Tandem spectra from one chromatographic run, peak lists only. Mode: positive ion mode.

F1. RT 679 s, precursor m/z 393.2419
107.0775  14, 110.0660  11, 123.1076  11, 138.9802  12, 139.0786  14, 150.0535  11, 156.0632  20, 157.0942  15, 161.0690  10, 180.1279  11, 184.9969  16, 205.0711  10, 206.1514  11, 229.0219  10, 233.0887  10, 242.1207  10, 253.1257  20, 265.1169  10, 267.1505  14, 269.0664  17, 285.1590  19, 303.1751  15, 327.2082  18, 333.2323  15, 354.2281  15, 370.1644  15, 383.8105  10, 393.2414  100

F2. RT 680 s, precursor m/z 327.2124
93.0641  8, 95.0851  22, 98.9706  8, 109.0974  9, 131.0795  8, 131.9708  8, 136.1199  9, 149.1246  14, 150.1314  8, 151.1512  11, 173.1278  8, 195.1685  9, 201.0266  11, 218.1007  8, 226.2180  8, 228.0003  8, 269.2284  8, 271.1135  10, 280.2018  8, 281.2242  9, 281.6911  8, 285.0337  8, 285.1656  16, 305.1261  8, 309.1797  9, 325.1821  16, 325.2053  14, 327.2147  100

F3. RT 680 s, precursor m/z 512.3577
109.0959  21, 110.0514  8, 121.0936  8, 135.1137  30, 140.0576  17, 142.0197  100, 143.0251  16, 147.1125  10, 148.1130  14, 149.1280  10, 151.1385  8, 155.0019  11, 161.1258  12, 163.1435  8, 177.1100  8, 197.1283  8, 215.1706  9, 275.0980  8, 294.2005  8, 335.2564  8, 341.2872  16, 352.2817  9, 357.1822  8, 369.3340  35, 370.3257  11, 411.2792  8, 443.1508  12, 509.3264  9

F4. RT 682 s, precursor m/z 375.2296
93.0674  13, 100.0388  18, 109.0933  18, 113.0523  11, 115.9601  10, 121.0849  13, 127.0726  14, 136.9923  12, 142.9367  11, 157.0975  14, 169.1147  12, 177.0084  10, 181.1151  11, 183.0193  12, 205.1131  12, 231.2366  13, 243.1129  11, 245.2125  13, 280.2581  12, 284.3409  10, 285.1862  10, 293.2231  14, 303.1849  11, 317.1491  15, 329.8136  10, 348.3470  11, 362.2275  11, 375.2285  100

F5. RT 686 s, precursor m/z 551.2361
109.0969  4, 166.0741  5, 241.0915  4, 273.1773  5, 301.1302  5, 304.3089  4, 369.3148  4, 376.3126  4, 409.2175  5, 410.2352  5, 450.2224  6, 450.8110  4, 451.2266  5, 452.2281  4, 464.2058  5, 479.2231  5, 482.2489  4, 490.2013  4, 508.2230  7, 509.2272  11, 510.2345  7, 511.2323  4, 523.2411  8, 524.2441  5, 533.2199  5, 536.2335  4, 549.2122  4, 551.2372  100

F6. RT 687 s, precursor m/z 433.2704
57.9839  11, 121.0957  10, 125.0871  10, 140.9743  11, 145.0569  10, 151.0676  13, 154.0188  11, 154.0657  10, 160.0891  12, 161.1273  10, 169.0193  12, 175.0655  11, 180.0691  10, 183.0823  12, 188.0626  11, 192.0560  14, 198.9903  11, 213.0112  10, 241.1134  13, 248.1830  11, 253.1173  11, 283.0905  10, 287.1180  11, 305.2809  11, 321.1734  11, 373.2415  12, 431.2147  13, 433.2711  100

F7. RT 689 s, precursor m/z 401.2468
105.0680  7, 133.0969  5, 147.1098  5, 149.1322  5, 151.0682  5, 151.1420  5, 151.9343  5, 155.0766  5, 157.1055  6, 161.1296  5, 165.0806  5, 177.1235  5, 178.0320  5, 185.9987  5, 186.0394  5, 187.0928  5, 197.0364  5, 200.9816  5, 205.0087  5, 207.1316  5, 211.1299  5, 239.0379  6, 275.1971  5, 288.1634  5, 307.7730  6, 339.0854  6, 341.2319  6, 401.2461  100

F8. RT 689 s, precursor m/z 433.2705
95.0807  13, 125.0939  14, 125.9714  13, 126.0048  12, 151.0684  24, 156.9785  12, 165.0131  14, 166.0872  14, 169.0189  11, 191.1050  19, 197.0392  19, 201.1200  11, 202.1205  11, 221.8596  12, 242.1209  11, 245.0556  11, 258.1101  11, 260.1291  12, 267.2525  11, 283.1279  12, 291.1912  12, 291.2522  15, 331.2577  12, 340.1513  12, 368.4076  13, 373.2389  15, 431.2730  16, 433.2661  100

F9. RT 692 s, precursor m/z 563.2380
121.8626  1, 237.0470  1, 238.0538  1, 269.0714  1, 308.1285  1, 311.1752  2, 312.1841  1, 326.1482  1, 327.1450  1, 328.1685  1, 340.2558  1, 363.1261  1, 432.2087  1, 436.6685  1, 445.2150  1, 479.1704  1, 489.2044  1, 490.2141  1, 498.2582  1, 503.2127  1, 504.2255  10, 505.2278  2, 506.2437  1, 545.2328  1, 548.2106  1, 548.5058  1, 561.3497  1, 563.2380  100

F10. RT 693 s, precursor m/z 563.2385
95.0846  1, 108.0836  1, 128.1019  1, 174.0996  1, 235.1235  1, 238.0515  1, 270.0717  1, 295.1323  1, 308.1306  1, 311.1619  1, 421.3197  1, 431.2035  1, 432.2086  1, 445.2125  1, 459.2343  1, 460.2415  1, 476.5462  1, 489.2103  1, 490.2101  2, 490.2773  1, 491.2168  1, 503.2125  2, 504.2249  9, 504.3407  1, 505.2287  3, 506.2293  1, 545.2322  1, 563.2381  100

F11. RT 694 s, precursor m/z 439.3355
105.0660  16, 107.0813  24, 109.0973  41, 114.0851  16, 119.0817  33, 121.0964  20, 133.0963  37, 135.1097  34, 137.1275  17, 147.1095  38, 149.1262  45, 153.0822  19, 161.1234  24, 163.1419  18, 173.1245  16, 179.1013  23, 189.1550  60, 191.1695  56, 192.1728  25, 201.1543  48, 203.1696  100, 204.1698  30, 205.1860  40, 206.1872  22, 217.1823  29, 249.1699  40, 250.1771  23, 393.3268  25

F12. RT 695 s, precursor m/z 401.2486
80.0601  3, 91.0558  3, 113.0554  10, 114.9594  2, 120.0780  2, 125.0154  12, 133.0189  3, 134.0998  2, 135.1138  2, 140.0769  2, 147.1148  3, 153.0857  3, 155.1015  2, 156.0834  2, 158.9572  2, 160.1247  2, 173.0052  4, 176.0856  2, 184.0630  2, 197.1008  2, 199.1039  2, 201.1575  3, 218.1117  4, 225.1464  2, 319.0439  3, 329.1742  2, 356.2884  3, 401.2476  100

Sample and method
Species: Homo sapiens
Mass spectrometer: maXis
Study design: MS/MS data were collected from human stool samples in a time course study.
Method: maXis instrument, MS/MS
Material: stool
Project: Human Stool Study from Human Stool
